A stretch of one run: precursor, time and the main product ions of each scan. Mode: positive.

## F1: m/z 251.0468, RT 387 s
234.080:4 233.120:100 232.080:3 223.221:8 215.066:8 209.112:10 207.085:4 205.117:18 195.051:5 193.142:5 191.198:10 181.085:8 177.217:6 174.986:46 167.081:5 165.139:4 163.131:5 151.137:5 137.077:4 135.124:5 123.076:6 117.118:8 109.078:4 99.113:3

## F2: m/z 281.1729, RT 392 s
264.178:12 263.175:100 253.143:11 249.059:6 245.207:20 239.178:6 236.989:5 235.104:14 222.923:7 221.205:4 207.159:5 205.162:4 199.191:5 185.159:5 182.144:10 169.019:3 165.059:3 161.029:4 155.054:6 126.086:3 104.992:12 99.090:3

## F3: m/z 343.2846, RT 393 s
325.182:14 287.070:22 240.232:48 215.765:12 203.045:14 199.077:18 174.070:12 143.011:29 141.174:13 139.868:11 125.000:19 123.127:9 121.029:12 114.946:11 106.860:13 105.034:100 98.984:33 97.879:11

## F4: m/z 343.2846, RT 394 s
327.045:3 326.207:9 325.210:38 307.167:6 299.194:11 297.083:4 287.177:10 283.124:7 269.191:4 243.080:100 240.239:12 231.226:9 225.093:6 221.104:5 217.067:6 119.088:6 105.102:4

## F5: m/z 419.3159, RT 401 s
410.869:9 402.184:38 401.202:29 383.379:5 378.443:4 377.306:5 373.355:3 363.250:4 361.054:7 359.945:6 359.012:7 343.067:4 337.296:4 293.134:37 275.094:100 149.035:13 127.104:57 71.055:3

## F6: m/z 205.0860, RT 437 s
188.085:24 187.182:100 177.174:20 163.965:88 163.179:50 161.137:3 159.128:18 148.996:26 147.024:6 145.077:20 137.116:12 135.085:21 133.099:16 123.116:11 117.083:8 73.102:9

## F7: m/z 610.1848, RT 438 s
599.057:3 539.495:4 418.995:17 415.038:11 400.984:32 359.029:5 355.070:100 344.976:15 299.061:46 285.009:98 281.051:37 266.999:13 239.095:31 225.042:6 221.084:64 167.055:12 149.045:48 133.085:4

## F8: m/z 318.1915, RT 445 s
309.152:5 302.216:4 301.182:100 300.246:85 285.078:5 283.088:9 282.160:17 277.103:3 274.098:8 272.220:7 259.972:10 259.171:4 257.827:17 243.110:5 236.280:3 233.210:7 229.150:7 220.214:4 217.961:4 216.063:5 209.028:11 206.141:5 199.113:6 183.130:99 181.046:4 164.199:5 136.083:11 113.000:8

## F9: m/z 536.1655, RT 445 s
415.036:53 359.028:19 344.976:23 341.018:10 326.966:5 299.061:100 281.051:86 239.094:4 223.063:10 221.084:13 167.055:12 149.045:66

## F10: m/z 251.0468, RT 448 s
234.172:3 233.141:100 223.065:6 215.140:15 209.178:5 207.036:4 205.122:15 195.131:12 193.199:3 191.171:8 179.190:4 177.175:3 175.067:46 173.032:9 167.171:8 149.141:4 147.115:4 129.068:4 123.073:5 121.053:3 117.136:10 105.082:4 99.127:4

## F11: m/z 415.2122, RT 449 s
398.248:10 397.158:25 383.140:3 374.280:3 370.966:4 356.683:4 355.084:5 354.258:4 343.211:4 315.185:6 299.352:4 297.131:5 295.098:42 293.230:3 279.112:15 277.084:10 227.134:3 217.136:3 133.051:7 126.993:7 119.054:100

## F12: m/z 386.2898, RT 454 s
370.029:12 369.231:100 368.311:72 358.177:10 351.374:25 344.659:19 341.997:17 338.150:9 328.225:10 327.275:48 326.164:19 323.763:10 309.203:34 301.106:16 300.133:8 297.358:35 287.159:8 283.321:13 275.190:10 250.264:9 247.184:11 243.181:11 225.204:9 224.256:11 207.236:9 189.148:12 183.119:41 144.844:9

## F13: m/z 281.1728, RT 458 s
264.165:17 263.155:100 253.221:4 251.126:4 246.228:12 245.191:28 239.169:7 236.971:3 235.270:9 223.046:8 221.159:5 203.089:3 199.157:6 169.193:8 161.002:11 153.182:3 151.177:9 137.087:6 123.023:4 105.063:3

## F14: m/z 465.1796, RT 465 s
448.254:4 433.113:100 409.081:32 387.163:62 331.088:4

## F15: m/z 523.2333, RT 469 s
515.301:4 514.681:16 506.255:28 505.108:100 491.239:3 482.342:7 479.889:4 478.876:6 465.199:46 464.050:4 463.153:14 449.256:3

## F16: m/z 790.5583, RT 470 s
781.539:12 773.699:58 773.085:20 772.251:19 769.533:5 747.045:3 745.530:8 732.621:4 731.076:5 729.629:4 711.049:6 664.378:3 607.270:4 605.608:100 591.358:16 562.282:5 548.791:3 529.359:6 508.495:4 503.532:4 365.360:3 257.255:3 227.219:3

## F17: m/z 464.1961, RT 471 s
455.304:7 447.187:100 446.409:16 433.130:34 429.302:7 423.098:4 409.090:5 408.199:13 405.754:3 404.235:9 401.489:3 387.275:24 379.071:8 270.180:3 195.183:3 171.099:5

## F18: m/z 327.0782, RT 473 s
310.234:5 309.096:37 299.252:4 267.108:10 253.135:6 250.916:100 223.110:12 207.031:13 205.100:8 174.990:9 104.984:22

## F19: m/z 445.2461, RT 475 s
443.095:14 436.923:37 429.218:47 428.447:55 427.116:100 409.194:18 403.321:17 401.769:8 397.198:11 387.164:39 386.013:11 385.129:33 384.073:25 383.112:15 373.020:8 362.951:10 360.957:7 357.170:10 347.307:6 338.879:6 332.306:18 325.257:24 312.121:7 310.273:7 261.019:7 221.140:11 214.068:6 201.191:7

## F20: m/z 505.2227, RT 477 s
496.907:33 489.094:9 488.224:96 487.223:100 469.497:9 466.672:9 463.796:9 461.919:6 460.845:25 457.119:6 449.244:23 448.270:9 447.416:15 446.763:20 445.390:16 431.041:6 421.343:7 417.463:6 415.211:5 401.162:11 399.478:5 385.176:6 371.245:6 355.111:27 343.146:5 327.204:6 283.115:10 245.012:6

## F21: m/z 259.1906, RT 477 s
241.159:92 241.122:73 241.080:32 236.878:67 235.897:100 235.879:37 217.884:61 216.911:87 214.795:25 213.128:34 203.062:49 199.147:32 199.110:32 198.900:55 195.118:29 175.112:99 161.094:27 146.808:28 119.083:27

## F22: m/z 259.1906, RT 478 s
242.096:17 241.153:100 231.197:13 229.064:6 227.096:36 223.180:8 218.161:10 217.134:14 216.020:5 214.973:12 213.082:9 203.156:4 201.058:13 198.906:24 189.049:6 188.094:5 185.077:8 182.174:3 175.118:11 171.069:12 163.013:9 161.188:8 149.058:7 146.996:13 137.089:5 129.011:4 121.056:4 117.102:4

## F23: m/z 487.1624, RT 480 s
478.682:37 477.685:11 470.133:38 469.302:74 468.499:40 459.330:10 456.973:7 451.259:20 449.355:9 443.820:7 442.934:39 441.370:34 439.147:9 431.208:100 429.529:19 426.967:51 423.804:7 410.718:11 405.258:15 398.960:10 387.296:11 375.304:10 367.130:33 352.911:15 318.175:11 315.301:10 303.034:8 283.064:9

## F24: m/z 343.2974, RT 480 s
240.232:100 223.075:5 105.034:93

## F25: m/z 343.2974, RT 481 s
325.200:14 283.214:5 243.068:4 240.176:100 222.993:33 221.114:7 104.974:11

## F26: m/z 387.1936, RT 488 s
332.134:100 331.130:28 276.071:7 275.067:4 232.081:5 231.078:4 176.019:5 175.015:11

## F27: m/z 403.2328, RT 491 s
386.223:7 385.208:27 361.209:12 357.164:5 329.893:3 329.076:100 291.059:3 283.252:4

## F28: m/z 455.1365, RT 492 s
438.400:64 437.402:100 427.203:18 412.300:11 411.074:47 409.139:10 399.231:16 397.035:16 395.057:53 381.308:17 376.874:6 375.075:27 367.806:6 366.141:7 356.820:7 353.251:12 350.372:11 335.348:11 331.317:13 327.356:14 305.371:6 281.293:12 249.059:18 241.009:10 227.098:11 213.107:43 211.142:20 171.123:9

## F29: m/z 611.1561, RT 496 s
594.102:4 593.129:3 555.081:100 466.188:9 465.163:3 356.052:38 355.040:27

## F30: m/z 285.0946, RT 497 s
269.180:10 268.144:19 267.121:100 266.099:4 253.292:7 243.128:18 242.014:6 241.062:4 240.233:4 239.268:15 229.074:18 226.867:6 225.159:20 223.001:4 221.093:4 219.138:7 217.140:8 211.114:6 202.952:4 201.128:7 175.007:26 172.971:56 165.144:6 159.049:5 155.017:5 137.050:5 135.150:5 127.017:5

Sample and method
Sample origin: Homo sapiens
Acquired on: LTQ Orbitrap Velos
Study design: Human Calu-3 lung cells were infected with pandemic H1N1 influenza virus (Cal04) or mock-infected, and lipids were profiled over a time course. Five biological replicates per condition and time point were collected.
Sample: extract: MPLEx chloroform/methanol, organic phase (lipids); material: cultured lung cells, lipid extract; treatment: pandemic H1N1 influenza virus (Cal04); strain: Calu-3; time: 0 h; method: lipidomics LC-MS/MS, positive mode, C18 column, LTQ Orbitrap Velos
Title: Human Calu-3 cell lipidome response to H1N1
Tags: omics, lipidomics, H7N9
Accession: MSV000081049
